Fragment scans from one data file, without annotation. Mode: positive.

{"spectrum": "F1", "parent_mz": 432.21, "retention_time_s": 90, "MZ": [414.1407,413.3600,246.0752,415.1759,262.0677,223.9998,347.1209,371.0728,207.1130,269.1602,284.3486,395.2474,285.1142,416.0741,388.1151,385.0416,302.0772,247.1175,303.1766,244.0544,387.1639,243.0820], "abundance": [100.0,71.9,69.1,33.7,26.1,22.0,13.9,13.3,10.0,10.0,9.8,9.8,9.6,9.2,9.0,9.0,8.9,8.8,8.4,8.1,7.8,7.2]}

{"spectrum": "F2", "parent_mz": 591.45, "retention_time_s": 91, "MZ": [573.1486,572.4231,574.0835,384.1827,546.1945,547.2731,460.9836,475.1387,400.0388,560.2779,444.1639,531.1689,462.3118,435.1731,455.1751,428.0580,554.4376,394.0238,530.2158,459.3715,368.0261,548.2268], "abundance": [100.0,70.9,39.5,25.9,19.8,13.4,12.2,12.2,12.1,11.9,9.4,8.7,8.2,7.7,7.3,6.9,6.9,6.7,6.6,6.6,6.5,6.3]}

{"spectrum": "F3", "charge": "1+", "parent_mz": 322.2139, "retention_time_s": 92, "MZ": [302.2397,301.2322,303.1987,204.1386,262.2473,276.1138,275.2024,246.0707,235.2634,248.2552,191.2424,129.1158,203.1657,192.1655,259.0807,304.2865,229.1258,252.1275,283.0813,274.2961,226.2730,139.8841], "abundance": [100.0,87.1,72.9,65.9,30.2,26.0,19.8,19.5,18.1,17.4,17.2,17.1,17.0,15.5,13.5,13.1,12.9,11.7,11.5,11.1,9.1,9.0]}

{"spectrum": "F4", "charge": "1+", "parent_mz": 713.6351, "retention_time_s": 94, "MZ": [696.2748,697.3317,698.2834,529.1763,617.0481,671.2346,670.2574,685.5695,585.1472,541.0681,586.1481,530.2469,680.4040,699.3253,601.4098,569.1168,567.1870,510.3553,669.1430,513.1566,599.2727,681.4429], "abundance": [100.0,62.0,36.7,30.8,29.2,29.0,21.3,18.3,18.1,16.2,15.7,15.4,14.8,13.1,12.8,12.6,12.3,12.0,11.7,11.7,11.5,11.5]}

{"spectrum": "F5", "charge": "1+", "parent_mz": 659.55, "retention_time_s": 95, "MZ": [640.2435,641.2455,642.0890,598.3590,614.3455,452.0440,474.2488,560.0876,628.0723,643.2637,527.1669,409.9896,613.4114,498.0569,513.3820,649.3002,585.0513,596.4872,530.3080,458.0954,473.2401,544.1913], "abundance": [100.0,99.6,73.1,38.5,35.9,30.0,29.3,28.2,25.0,21.5,20.1,19.9,19.5,19.1,18.7,18.3,17.7,16.7,16.6,16.3,16.1,16.1]}

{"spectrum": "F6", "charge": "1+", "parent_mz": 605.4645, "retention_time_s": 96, "MZ": [586.3364,587.3254,588.1480,561.3173,560.3024,589.1895,483.4615,262.0939,356.8059,419.3461,595.6913,459.3219,484.4748,490.5565,529.9624,475.3507,458.1609,466.1034,399.9771,474.1378,384.0891,467.2761], "abundance": [100.0,80.7,74.8,35.4,32.9,31.5,26.9,26.3,25.1,23.8,23.5,21.2,20.7,19.7,18.2,16.6,15.2,15.1,14.7,14.2,13.5,13.5]}

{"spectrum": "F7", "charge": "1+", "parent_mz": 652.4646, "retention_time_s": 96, "MZ": [633.2473,634.1931,635.3217,409.0250,553.2590,489.3749,562.1912,520.3679,538.4003,607.4717,467.9951,577.1735,490.4027,449.0951,615.4640,534.2911,530.6895,592.1937,552.3796,504.1173,466.0028,384.0837], "abundance": [100.0,85.5,36.2,28.5,23.5,23.3,20.9,18.9,16.8,16.7,15.8,15.3,15.3,13.6,12.4,12.3,12.0,11.9,11.9,11.7,11.3,10.8]}

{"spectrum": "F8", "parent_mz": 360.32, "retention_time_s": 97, "MZ": [342.1566,341.1501,212.9740,244.2486,343.1356,229.1867,351.2325,247.2584,300.1866,228.0877,246.2481,243.1479,324.3213,230.1039,257.1396,344.3388,325.2850,129.0354,314.1934,298.1269,313.3790,245.2483], "abundance": [100.0,56.2,51.4,48.9,34.3,31.0,26.2,23.6,23.3,23.0,21.0,17.3,14.7,14.1,14.0,13.4,12.1,11.2,10.4,10.3,10.0,9.8]}

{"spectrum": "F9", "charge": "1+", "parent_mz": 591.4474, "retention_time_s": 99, "MZ": [575.0602,574.2023,576.0456,548.2748,550.1858,394.1775,477.2924,386.1639,463.2199,557.2668,410.1992,532.0835,549.0591,458.2235,509.1130,445.3519,431.2284,479.1306,475.1175,464.2836,401.2849,530.1012], "abundance": [100.0,80.7,57.3,23.3,19.9,19.1,18.7,18.1,16.7,16.3,15.7,14.3,13.5,12.7,12.7,12.6,12.6,11.7,11.2,11.0,11.0,10.6]}

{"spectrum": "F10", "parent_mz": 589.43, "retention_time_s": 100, "MZ": [571.1741,570.2252,571.9971,544.3506,417.2176,475.3173,460.1071,404.0530,473.3008,422.2128,426.2191,459.2397,246.1791,546.2709,382.1099,507.4237,472.3070,345.3638,400.0742,441.3494,474.2242,514.0133], "abundance": [100.0,88.1,87.3,34.1,28.3,27.7,23.5,21.4,20.4,19.6,19.4,19.2,19.2,18.8,18.5,17.7,16.0,15.8,14.8,14.4,14.2,13.9]}

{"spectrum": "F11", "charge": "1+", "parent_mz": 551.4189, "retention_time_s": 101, "MZ": [532.2101,533.2198,534.1943,506.2983,435.1573,394.2991,421.2228,436.1408,507.3449,208.1733,422.1678,437.3274,520.3356,404.1442,452.1495,515.2136,535.0715,365.1956,509.4954,508.2239,420.3940,415.1675], "abundance": [100.0,65.6,50.9,26.8,21.9,19.0,18.2,18.2,17.2,16.4,15.8,15.1,13.0,12.9,12.2,11.7,11.7,11.1,10.1,9.9,9.8,9.7]}

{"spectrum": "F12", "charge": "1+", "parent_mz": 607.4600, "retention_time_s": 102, "MZ": [589.0663,588.2952,589.9634,562.2463,283.0572,400.1113,384.1323,491.1796,477.2387,445.1832,563.3140,547.1559,548.2829,486.1868,356.9190,564.2686,447.1030,410.2087,444.0532,484.9980,508.1968,591.0121], "abundance": [100.0,77.8,40.5,22.4,19.9,16.3,14.8,13.6,13.2,11.3,11.2,10.7,10.7,10.6,10.3,9.6,9.6,8.6,8.5,8.0,7.7,7.6]}

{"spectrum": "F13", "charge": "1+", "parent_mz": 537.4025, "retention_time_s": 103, "MZ": [518.2222,519.2368,492.2685,520.1416,437.2165,421.1742,451.9283,436.1973,407.1300,346.1219,423.1071,506.1873,408.1933,503.1519,477.1813,390.1195,500.3463,368.1130,493.2950,374.2759,405.3017,521.1627], "abundance": [100.0,55.5,30.8,21.2,19.0,14.9,14.6,11.8,11.4,10.8,10.5,9.6,9.5,9.2,9.0,8.8,8.5,8.4,8.2,7.8,7.7,7.6]}

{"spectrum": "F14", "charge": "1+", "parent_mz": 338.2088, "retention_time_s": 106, "MZ": [319.0662,318.1788,317.2554,208.1345,218.2384,204.1981,156.1024,277.1721,175.0757,291.2151,306.3565,171.0899,278.2741,251.1691,262.0931,290.1359,205.2462,264.2604,292.1946,252.2702,293.2915,244.8668], "abundance": [100.0,86.5,70.8,62.9,42.8,26.7,22.3,22.0,20.3,18.7,17.7,16.7,15.9,13.9,11.5,9.2,9.0,8.9,8.3,7.8,7.7,7.2]}

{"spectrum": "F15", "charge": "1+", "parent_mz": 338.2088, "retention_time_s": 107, "MZ": [322.2692,321.1379,278.9572,323.1333,280.0772,223.8345,193.1226,158.9866,281.1477,295.2760,156.1695,241.0951,213.1627,324.2206,294.2029,209.2462,331.3123,293.1020,276.2847,210.1005,202.2556,282.3235], "abundance": [100.0,68.8,45.8,37.1,28.2,17.7,17.4,16.8,16.5,14.5,12.7,10.9,10.1,10.1,9.3,8.8,8.4,8.3,8.1,7.5,7.2,7.1]}

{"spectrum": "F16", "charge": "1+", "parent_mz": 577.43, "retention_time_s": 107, "MZ": [558.2574,559.1957,560.2759,532.3301,516.9412,447.4568,461.4072,394.1129,533.2599,374.1203,415.2049,540.3121,478.4244,516.2916,476.2288,442.5430,534.2395,378.0899,505.3224,545.9666,414.2782,463.2328], "abundance": [100.0,95.3,46.4,39.3,24.2,23.7,21.1,17.2,16.3,16.1,14.2,14.1,13.2,13.1,12.8,12.4,11.9,11.4,11.1,11.1,11.0,10.4]}

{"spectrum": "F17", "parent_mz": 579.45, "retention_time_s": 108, "MZ": [560.3409,561.2535,562.1450,394.0028,534.1740,417.9670,518.9850,535.3256,400.2167,450.2992,542.4482,372.1996,465.4139,536.3405,410.1214,449.2845,463.2440,549.4731,343.9795,458.8226,464.3196,520.0113], "abundance": [100.0,71.8,57.4,50.0,32.6,25.7,20.2,16.7,15.4,15.1,15.0,14.7,14.5,13.3,13.3,13.1,12.1,11.3,11.3,11.2,11.2,10.9]}

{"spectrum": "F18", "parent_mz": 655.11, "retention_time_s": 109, "MZ": [636.2242,637.2740,596.3341,542.0750,638.1730,610.1994,557.1448,468.9688,555.0944,438.2950,554.0382,492.7660,539.2268,612.2335,595.2771,582.6537,555.9269,581.9761,431.2487,406.0093,619.0853,580.8834], "abundance": [100.0,79.3,62.1,38.9,32.1,29.6,24.5,24.0,21.7,20.6,18.8,16.6,14.5,14.4,13.5,13.4,13.1,12.5,12.4,12.0,12.0,12.0]}

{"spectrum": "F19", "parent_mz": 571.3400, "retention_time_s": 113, "MZ": [553.1101,552.0939,301.2979,554.0767,511.0761,510.0645,457.1117,471.0763,526.0449,440.1866,425.7800,527.1522,439.2052,472.0605,441.2170,385.1599,456.1685,528.1222,347.2287,470.1082,486.1134,512.1791], "abundance": [100.0,86.9,49.6,47.8,30.7,24.3,21.6,20.4,19.5,18.9,18.6,18.5,18.3,15.9,14.7,14.0,13.7,13.3,12.7,12.7,12.5,12.3]}

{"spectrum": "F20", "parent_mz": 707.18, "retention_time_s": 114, "MZ": [689.2128,688.3510,687.3872,594.0068,503.0444,690.1600,663.1904,544.2485,543.1838,646.2767,607.0028,661.1437,645.1880,459.2389,578.3872,519.3131,545.3440,590.5170,622.1312,480.0013,632.4993,574.4150], "abundance": [100.0,97.0,84.7,59.6,54.8,50.9,46.7,38.3,29.2,28.9,24.0,23.3,22.8,22.6,22.3,21.3,21.1,21.1,21.0,19.8,19.7,19.2]}

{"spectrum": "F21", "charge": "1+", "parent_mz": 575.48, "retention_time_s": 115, "MZ": [557.3494,556.4858,459.3499,558.3821,531.3142,446.2515,530.3737,460.2519,403.1309,413.3082,514.3467,515.1262,538.3232,384.0100,445.2375,429.2360,544.4666,474.1943,385.7386,417.0992,426.7479,461.1767], "abundance": [100.0,94.6,25.6,23.9,20.5,15.2,14.7,14.1,13.6,13.0,12.7,12.1,12.0,10.6,10.2,10.1,9.8,9.6,9.6,9.3,9.1,8.8]}

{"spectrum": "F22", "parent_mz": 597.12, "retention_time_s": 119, "MZ": [578.2513,579.1978,552.2198,580.1157,496.1116,553.3506,587.2248,481.3022,412.0139,536.2985,434.2257,466.7880,483.3287,511.9268,368.1286,411.1125,424.4380,468.2863,467.4854,554.3289,375.1076,435.2475], "abundance": [100.0,52.5,40.0,23.3,20.9,17.2,15.2,14.1,13.6,13.6,13.0,13.0,11.9,11.8,11.0,11.0,10.5,10.4,10.2,10.1,9.7,9.4]}

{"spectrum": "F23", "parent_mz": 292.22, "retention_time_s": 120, "MZ": [275.2546,274.1812,230.9476,273.2314,261.7728,186.9874,247.1519,192.1881,249.1524,282.8808,233.1750,248.1393,251.2091,235.0152,202.2520,219.2273,276.1949,245.2683,282.2113,246.1512,176.1773,105.0558], "abundance": [100.0,85.1,78.1,74.6,47.7,46.4,39.8,31.0,29.3,29.2,24.9,20.9,20.5,19.8,16.7,16.6,16.5,16.4,16.1,15.5,14.6,14.5]}

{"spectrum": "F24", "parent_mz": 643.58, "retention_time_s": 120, "MZ": [625.2422,626.2091,624.2731,497.0651,599.1427,598.1842,457.1592,529.2748,515.2798,528.2787,459.2042,559.0665,495.1591,496.2645,633.6367,514.1552,439.1118,513.2427,612.8756,481.3175,458.1291,485.1542], "abundance": [100.0,74.7,69.7,46.8,31.1,30.7,24.6,24.3,24.0,22.3,21.8,21.4,20.6,18.9,18.2,18.0,17.6,16.6,15.3,15.1,14.3,14.2]}

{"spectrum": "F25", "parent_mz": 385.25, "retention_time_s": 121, "MZ": [366.0412,367.1360,237.1868,368.1764,255.0307,340.1342,324.2584,341.2041,129.1202,269.1486,338.0800,349.2171,322.3159,215.0143,339.2019,325.1481,238.2035,213.2043,299.2039,284.1489,287.1265,270.1479], "abundance": [100.0,27.5,16.2,14.1,11.9,6.8,4.7,4.6,4.2,4.2,3.6,3.4,3.2,2.9,2.8,2.7,2.6,2.6,2.6,2.5,2.5,2.4]}

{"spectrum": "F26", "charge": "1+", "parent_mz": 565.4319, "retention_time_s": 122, "MZ": [546.3112,547.2349,520.4003,328.1209,449.1561,448.1701,548.1873,521.3867,436.2855,435.2176,466.4210,385.2652,445.3134,418.2224,505.0226,346.1290,402.1849,368.1375,330.2415,403.2336,434.3345,504.0456], "abundance": [100.0,47.2,29.3,28.7,19.6,18.2,17.9,17.1,17.1,16.0,15.2,13.5,12.8,12.5,11.2,10.9,10.6,10.0,9.8,9.7,9.6,9.5]}

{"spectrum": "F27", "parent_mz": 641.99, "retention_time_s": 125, "MZ": [623.3502,624.3254,597.2115,622.6006,581.3430,346.1095,625.3435,526.4897,512.3757,525.3729,436.2345,606.5145,596.3527,494.0443,509.3708,544.1142,598.2743,527.4727,552.1962,556.9844,540.8932,383.3204], "abundance": [100.0,75.9,55.8,29.6,26.7,25.6,23.2,22.0,17.3,17.2,16.9,15.4,14.6,13.8,13.5,13.2,12.8,12.7,12.5,11.8,11.5,11.3]}

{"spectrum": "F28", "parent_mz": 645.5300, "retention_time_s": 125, "MZ": [626.3289,627.2612,628.1035,600.3274,515.0336,601.3282,483.0573,585.8385,513.2569,585.1710,437.2206,529.1876,531.2820,497.0645,499.2043,470.1567,440.1020,517.2308,584.2057,608.1420,530.1556,544.1677], "abundance": [100.0,68.6,61.4,49.0,29.5,29.2,22.8,22.2,22.1,21.9,18.6,18.4,18.1,17.4,17.2,16.8,16.7,16.7,16.2,15.6,15.3,15.0]}

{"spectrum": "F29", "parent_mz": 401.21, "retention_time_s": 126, "MZ": [268.2444,382.1538,383.2390,384.1544,251.1899,231.1770,385.1875,246.1201,299.2655,269.2300,136.1799,221.1443,266.1615,250.1873,301.9836,156.1830,265.1128,301.1096,358.0225,357.1489,213.0633,280.2016], "abundance": [100.0,88.2,80.2,48.3,20.6,18.9,17.3,17.2,15.0,13.9,13.0,12.5,11.9,11.9,11.4,11.3,11.2,10.7,9.6,9.6,9.5,9.5]}

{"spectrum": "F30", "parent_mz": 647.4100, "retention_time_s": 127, "MZ": [628.1597,629.2177,359.0726,602.3232,604.2505,630.1710,504.1845,517.2255,519.4518,499.2101,531.3549,486.2693,484.2033,603.2885,585.9410,573.9896,485.4110,399.9354,440.2484,534.6548,426.2079,588.4432], "abundance": [100.0,89.8,48.5,33.2,23.9,23.0,22.8,21.7,21.1,19.8,18.7,17.4,16.8,16.7,16.7,16.3,16.1,16.0,15.9,14.0,13.7,13.6]}

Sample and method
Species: Bacillus
Mass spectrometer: LTQ FT
Preparation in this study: Bacterial colonies on agar sampled directly by nanospray desorption electrospray ionisation (nanoDESI) MS/MS on an LTQ FT instrument.
Method: nanoDESI LTQ FT
Material: bacterial colony
Study: MS/MS networking guided analysis of molecule and gene cluster families - Figure 1
MassIVE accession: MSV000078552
